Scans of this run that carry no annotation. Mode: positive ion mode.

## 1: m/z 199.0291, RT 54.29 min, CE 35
66.972: 154
69.033: 465
70.900: 170
72.005: 197
78.989: 203
80.920: 668
82.091: 167
83.008: 958
84.052: 118
85.980: 172
92.962: 325
94.988: 487
97.044: 1000
97.970: 107
100.009: 378
107.030: 606
109.149: 132
111.025: 538
114.043: 397
120.946: 625
125.033: 193
128.045: 260
135.043: 208
138.924: 119
142.076: 137
157.943: 679
163.057: 297
181.138: 459

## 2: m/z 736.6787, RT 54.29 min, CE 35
266.927: 717
400.292: 498
475.302: 802
593.300: 285
640.590: 367
656.255: 297
674.994: 474
682.732: 540
690.219: 642
694.068: 297
717.163: 817
719.488: 1000

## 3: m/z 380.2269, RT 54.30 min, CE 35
121.161: 48
142.077: 37
143.093: 66
163.214: 42
171.056: 78
182.993: 33
189.013: 35
190.026: 65
286.200: 48
296.053: 48
304.301: 67
317.136: 90
318.010: 57
320.859: 89
323.129: 69
334.132: 142
334.932: 42
339.037: 130
345.092: 141
346.015: 72
349.694: 132
358.227: 94
362.219: 1000
363.271: 563
371.217: 40

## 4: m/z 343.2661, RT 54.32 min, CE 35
307.345: 74
325.205: 1000

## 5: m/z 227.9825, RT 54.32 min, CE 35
182.096: 35
186.907: 1000
191.018: 33
193.109: 31
209.052: 129
210.139: 147
211.051: 62

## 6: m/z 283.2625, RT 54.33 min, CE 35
94.908: 145
97.104: 45
107.016: 36
109.138: 41
111.056: 33
120.994: 74
123.067: 94
135.065: 141
137.057: 36
149.087: 69
151.182: 34
155.127: 39
163.208: 103
165.199: 43
176.985: 91
183.038: 37
191.191: 71
195.083: 52
205.244: 36
209.083: 58
223.008: 85
237.143: 65
239.017: 41
241.053: 71
241.950: 70
247.171: 331
265.214: 1000
266.949: 70

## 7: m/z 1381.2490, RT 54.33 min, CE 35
1266.174: 1000

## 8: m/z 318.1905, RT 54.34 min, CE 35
97.098: 35
141.020: 70
155.048: 57
161.017: 40
166.982: 46
172.137: 78
216.945: 40
218.115: 32
237.133: 50
246.866: 34
255.071: 146
262.018: 42
269.051: 172
273.030: 100
276.958: 33
282.934: 610
287.062: 88
300.169: 707
300.971: 1000
306.042: 44

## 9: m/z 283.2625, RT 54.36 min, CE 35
80.955: 33
93.077: 48
95.005: 132
106.974: 36
109.001: 196
110.946: 49
121.096: 129
123.032: 81
135.090: 188
149.095: 74
151.078: 53
154.951: 40
163.084: 57
169.192: 49
177.051: 109
185.056: 70
191.083: 62
195.126: 102
205.104: 44
209.063: 57
225.032: 128
227.073: 41
237.089: 62
241.120: 60
241.971: 70
247.258: 366
265.223: 1000
267.152: 102

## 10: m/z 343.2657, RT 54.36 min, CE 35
307.223: 40
325.259: 1000

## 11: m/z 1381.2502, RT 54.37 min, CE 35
1335.537: 1000
1371.630: 772

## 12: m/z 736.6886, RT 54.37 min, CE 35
255.227: 211
260.325: 365
432.333: 346
527.234: 1000
613.088: 795
618.242: 477
648.314: 345
674.517: 400
676.830: 224
678.340: 648
690.237: 268
701.305: 494
716.367: 481
719.323: 554

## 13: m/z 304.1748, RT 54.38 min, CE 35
98.991: 42
100.856: 36
111.033: 50
113.124: 36
157.047: 56
175.176: 34
182.833: 46
219.952: 41
226.899: 42
228.016: 51
231.987: 32
240.068: 32
241.085: 180
244.170: 97
245.097: 32
255.076: 76
256.171: 56
258.246: 82
259.133: 197
262.896: 397
263.804: 44
269.059: 640
273.339: 43
274.339: 75
287.180: 1000
295.260: 82

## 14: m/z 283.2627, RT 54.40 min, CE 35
81.071: 67
95.009: 175
97.095: 49
109.086: 131
110.896: 46
121.066: 83
123.036: 106
132.992: 54
135.016: 134
149.089: 119
151.166: 52
155.077: 45
156.989: 52
163.172: 52
169.020: 42
177.129: 74
181.090: 38
195.005: 37
199.074: 45
204.983: 39
208.951: 68
222.912: 53
225.119: 87
241.085: 43
247.255: 364
255.171: 37
265.145: 1000
266.979: 51

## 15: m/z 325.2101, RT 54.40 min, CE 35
267.155: 37
268.126: 430
269.128: 1000
307.201: 96

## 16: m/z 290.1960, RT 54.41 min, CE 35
169.156: 71
184.976: 80
209.204: 35
227.040: 176
254.992: 102
258.829: 93
272.248: 263
273.064: 1000

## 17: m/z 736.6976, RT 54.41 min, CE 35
461.033: 407
589.385: 999
700.018: 1000

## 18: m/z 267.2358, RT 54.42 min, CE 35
95.029: 93
96.974: 112
98.979: 48
123.064: 78
125.032: 31
138.969: 40
150.961: 32
165.161: 40
169.054: 131
171.188: 64
179.097: 67
185.055: 62
193.082: 164
203.091: 68
207.146: 161
209.034: 383
211.093: 51
213.037: 108
221.235: 58
226.047: 119
231.118: 88
239.202: 132
249.116: 1000
250.303: 100
251.065: 141
252.130: 66
254.728: 37
257.826: 32

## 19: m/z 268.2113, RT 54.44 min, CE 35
210.168: 37
226.113: 48
226.935: 126
250.125: 194
251.137: 1000

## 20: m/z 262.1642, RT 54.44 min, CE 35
97.135: 43
98.879: 46
112.944: 192
115.904: 92
119.945: 44
125.141: 107
126.998: 229
147.141: 37
150.082: 35
167.130: 38
170.141: 38
170.940: 89
172.175: 69
184.918: 213
205.158: 83
206.027: 337
214.901: 37
216.119: 213
219.233: 69
221.032: 393
226.100: 212
226.852: 1000
232.017: 65
234.013: 39
240.930: 148
243.989: 667
244.868: 913
247.175: 91

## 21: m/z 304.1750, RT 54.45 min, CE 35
199.160: 54
215.201: 43
227.252: 38
241.061: 136
244.173: 46
258.127: 74
259.113: 33
262.998: 114
269.290: 66
272.953: 53
286.149: 336
287.061: 1000

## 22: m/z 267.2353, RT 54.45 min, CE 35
81.081: 42
97.023: 99
109.034: 84
121.122: 49
122.997: 184
136.926: 49
148.909: 41
151.051: 44
168.975: 98
179.159: 134
191.164: 37
193.096: 79
202.972: 96
205.042: 47
207.925: 41
208.994: 297
211.047: 102
213.121: 49
221.161: 98
222.824: 72
225.272: 58
226.113: 113
231.195: 113
234.864: 91
239.020: 84
249.113: 1000
250.266: 142
251.058: 125

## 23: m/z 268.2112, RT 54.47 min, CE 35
210.158: 40
226.975: 147
250.212: 190
251.176: 1000

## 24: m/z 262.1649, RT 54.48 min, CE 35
85.119: 31
95.110: 46
98.926: 69
116.028: 56
126.984: 38
167.198: 93
169.033: 127
170.867: 69
184.965: 107
191.080: 54
193.212: 128
199.110: 72
202.023: 169
203.114: 52
206.008: 103
209.199: 72
215.998: 106
219.978: 35
220.895: 73
226.216: 296
226.844: 555
232.229: 55
234.042: 151
239.058: 160
244.008: 354
245.041: 1000

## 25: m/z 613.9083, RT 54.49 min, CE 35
237.906: 103
295.180: 114
326.113: 194
335.322: 102
338.251: 127
357.133: 167
371.143: 148
456.083: 80
462.962: 330
493.371: 182
595.119: 190
596.009: 1000
597.105: 811
599.932: 240
604.324: 404

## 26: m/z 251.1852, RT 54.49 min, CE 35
88.977: 467
101.011: 54
116.960: 286
132.985: 514
137.114: 44
144.940: 542
151.117: 66
162.961: 106
174.959: 186
177.087: 354
189.076: 180
191.167: 36
193.116: 184
195.126: 1000
205.161: 45
207.135: 131
208.988: 69
210.101: 30
233.023: 540

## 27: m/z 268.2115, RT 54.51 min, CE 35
226.952: 66
250.096: 135
251.170: 1000

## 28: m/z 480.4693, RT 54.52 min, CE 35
149.058: 99
155.199: 50
194.844: 127
201.193: 50
209.139: 78
218.964: 67
255.264: 73
270.028: 110
297.369: 61
306.842: 78
323.215: 61
350.101: 61
351.372: 96
361.962: 72
367.146: 84
370.069: 89
373.000: 61
393.437: 184
403.075: 118
416.957: 135
421.983: 62
428.876: 84
435.061: 62
445.177: 145
453.258: 121
459.840: 111
461.884: 1000
463.289: 712

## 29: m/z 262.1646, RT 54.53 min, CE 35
99.053: 112
112.905: 52
119.958: 106
126.872: 130
162.150: 122
171.003: 50
172.147: 121
184.803: 132
188.137: 101
189.107: 63
191.102: 73
202.180: 78
204.091: 130
216.089: 359
218.009: 39
219.220: 63
227.040: 927
234.295: 101
244.082: 571
245.020: 1000
247.166: 118
248.284: 90

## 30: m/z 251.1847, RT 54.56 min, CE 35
88.961: 452
100.993: 63
107.022: 43
116.863: 125
133.002: 265
145.053: 328
151.124: 31
162.963: 52
175.162: 82
176.987: 382
189.076: 109
193.030: 189
195.140: 1000
207.157: 101
222.965: 47
233.154: 252

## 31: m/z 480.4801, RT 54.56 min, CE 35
146.942: 111
151.000: 139
165.180: 131
195.134: 153
209.030: 168
235.138: 96
239.148: 110
263.140: 163
292.363: 123
307.291: 371
350.118: 89
385.347: 148
393.373: 118
395.225: 199
396.668: 259
408.238: 149
416.741: 221
423.478: 89
426.831: 111
434.258: 126
439.951: 197
443.899: 382
445.204: 309
448.968: 189
450.123: 89
452.835: 206
462.174: 1000
463.064: 621

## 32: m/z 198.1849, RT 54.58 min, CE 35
67.031: 208
68.958: 403
71.979: 135
78.932: 178
80.908: 595
82.909: 1000
85.989: 234
92.997: 384
94.948: 565
97.009: 895
99.090: 96
99.922: 418
107.083: 688
109.030: 97
110.095: 78
111.059: 361
114.054: 324
121.103: 576
123.037: 118
124.053: 91
124.980: 192
128.151: 297
135.102: 98
139.059: 113
156.155: 95
163.032: 168
180.080: 308
181.111: 127

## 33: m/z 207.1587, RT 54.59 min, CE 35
89.005: 233
133.028: 551
144.973: 370
151.052: 1000
189.126: 78

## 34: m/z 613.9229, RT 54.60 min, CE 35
280.736: 703
293.260: 442
295.240: 234
336.099: 260
337.852: 440
354.929: 235
356.945: 586
439.449: 446
453.410: 399
455.515: 164
505.742: 537
513.620: 344
525.509: 400
526.553: 875
553.206: 320
571.915: 422
577.992: 336
585.567: 235
595.989: 359
596.799: 879
602.311: 1000

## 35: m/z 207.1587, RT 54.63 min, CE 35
89.006: 260
133.060: 517
145.045: 298
151.018: 1000
189.137: 57

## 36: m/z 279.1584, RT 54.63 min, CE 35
125.114: 37
142.122: 34
145.026: 37
149.007: 604
163.105: 36
167.066: 108
191.109: 103
193.143: 50
201.091: 76
203.028: 41
205.001: 1000
217.081: 39
219.176: 98
221.202: 200
223.017: 68
232.824: 121
234.940: 220
236.189: 36
238.227: 49
243.275: 136
251.242: 34
258.167: 42
261.204: 395
262.209: 40
264.128: 44
269.930: 39

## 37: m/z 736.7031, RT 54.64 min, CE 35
346.387: 658
414.061: 476
612.624: 322
673.183: 304
677.451: 322
690.856: 152
692.257: 191
701.557: 1000
719.083: 133

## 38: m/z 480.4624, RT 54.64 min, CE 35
145.136: 68
176.936: 91
197.118: 64
199.061: 143
213.077: 75
220.270: 193
225.173: 86
279.327: 107
283.748: 157
312.238: 86
335.271: 64
343.101: 138
391.253: 107
393.110: 116
395.255: 166
396.080: 149
400.166: 298
407.471: 137
419.821: 80
422.160: 138
426.910: 80
434.529: 395
444.331: 216
445.153: 386
446.493: 123
462.245: 1000
463.451: 611
465.033: 148

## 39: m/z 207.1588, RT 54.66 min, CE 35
88.907: 257
133.042: 529
144.955: 383
151.008: 1000
189.185: 62

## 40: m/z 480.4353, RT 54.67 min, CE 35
152.923: 112
167.164: 58
222.956: 81
239.200: 154
246.304: 97
254.934: 49
281.334: 49
295.176: 63
307.174: 62
316.746: 135
331.167: 120
357.005: 101
381.768: 195
391.133: 76
392.194: 161
398.990: 136
421.392: 252
422.256: 198
423.387: 242
425.915: 136
430.994: 92
434.435: 111
435.073: 137
445.190: 293
462.473: 1000
463.266: 41
471.041: 262
477.269: 68

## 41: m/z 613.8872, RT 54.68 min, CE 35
195.016: 160
397.173: 559
423.196: 110
426.229: 120
437.451: 390
455.310: 330
481.161: 573
493.441: 287
499.201: 217
511.253: 130
514.961: 120
524.150: 149
530.617: 140
533.369: 130
538.632: 396
553.542: 279
554.199: 101
555.804: 507
559.144: 277
568.407: 287
571.962: 270
578.100: 250
595.154: 1000
596.097: 377

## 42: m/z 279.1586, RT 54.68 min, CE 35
94.953: 90
129.016: 46
137.091: 49
139.098: 45
146.948: 33
148.858: 344
150.935: 32
159.151: 39
166.956: 96
176.999: 53
191.114: 114
192.829: 131
204.967: 1000
207.001: 61
219.097: 116
221.127: 242
222.844: 32
233.201: 175
234.997: 291
237.226: 116
243.270: 72
250.721: 34
260.909: 753
261.904: 95
263.265: 41

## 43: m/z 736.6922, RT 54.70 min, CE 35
520.012: 248
608.033: 933
638.194: 1000
678.328: 298
689.976: 606
700.056: 671
718.247: 901
719.773: 214
727.943: 513

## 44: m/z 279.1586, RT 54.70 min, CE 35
95.105: 96
109.099: 63
118.862: 35
120.974: 93
122.897: 80
137.013: 43
142.927: 41
148.998: 338
167.014: 139
173.144: 63
174.953: 100
177.075: 37
179.017: 35
191.167: 75
193.035: 171
201.014: 99
204.803: 1000
219.165: 52
220.016: 59
221.120: 249
222.955: 136
233.064: 139
237.081: 119
238.053: 73
243.175: 70
253.000: 75
261.277: 610
262.937: 208

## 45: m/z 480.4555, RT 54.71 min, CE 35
166.957: 563
170.819: 325
182.979: 167
194.963: 98
238.293: 193
240.738: 108
253.137: 232
269.045: 157
273.073: 234
309.070: 513
323.191: 420
337.242: 352
342.826: 246
365.135: 127
393.457: 466
416.298: 344
420.179: 314
421.270: 438
423.235: 417
427.019: 108
434.752: 266
444.461: 883
445.178: 459
446.966: 723
456.941: 108
462.509: 1000
463.269: 844
470.460: 381

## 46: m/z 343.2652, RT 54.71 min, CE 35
307.268: 41
325.237: 1000

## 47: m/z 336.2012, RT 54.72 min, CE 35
101.064: 92
109.094: 124
111.009: 237
112.923: 93
115.014: 154
123.055: 247
139.088: 152
152.945: 86
169.204: 335
178.088: 164
185.075: 95
191.036: 100
216.011: 78
241.168: 84
251.072: 438
255.728: 93
258.199: 70
262.266: 104
272.958: 192
276.152: 73
290.877: 170
292.234: 151
295.086: 105
301.264: 229
317.240: 145
318.190: 1000
319.099: 489
319.972: 140

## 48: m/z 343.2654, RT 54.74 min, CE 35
307.326: 37
325.303: 1000

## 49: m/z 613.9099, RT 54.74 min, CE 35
270.111: 616
324.103: 350
359.271: 281
454.095: 358
455.294: 254
479.276: 306
481.405: 332
491.230: 583
494.987: 1000
498.567: 704
500.930: 462
507.220: 642
511.607: 255
525.949: 375
553.323: 684
554.504: 461
555.469: 254
564.590: 643
568.376: 885
569.163: 354
572.947: 410
593.738: 333
595.223: 885
596.014: 720

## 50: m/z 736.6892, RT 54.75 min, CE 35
494.140: 433
524.922: 188
655.416: 333
659.803: 530
661.072: 230
690.133: 428
697.957: 409
699.607: 397
718.861: 302
728.750: 1000

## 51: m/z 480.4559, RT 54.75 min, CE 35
168.049: 217
176.964: 214
277.260: 145
290.065: 242
301.671: 175
323.069: 193
334.269: 153
349.274: 224
359.655: 145
363.284: 241
384.097: 423
387.135: 546
401.083: 136
406.116: 234
419.243: 228
423.366: 445
431.016: 142
439.042: 398
443.829: 234
445.013: 320
446.359: 223
448.027: 214
449.045: 375
452.010: 166
456.903: 136
462.272: 1000
463.454: 168
471.464: 225

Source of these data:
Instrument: LTQ-FT (Thermo Fisher Scientific)
Sample: blank injection
Title: LC-MS analysis of parsley
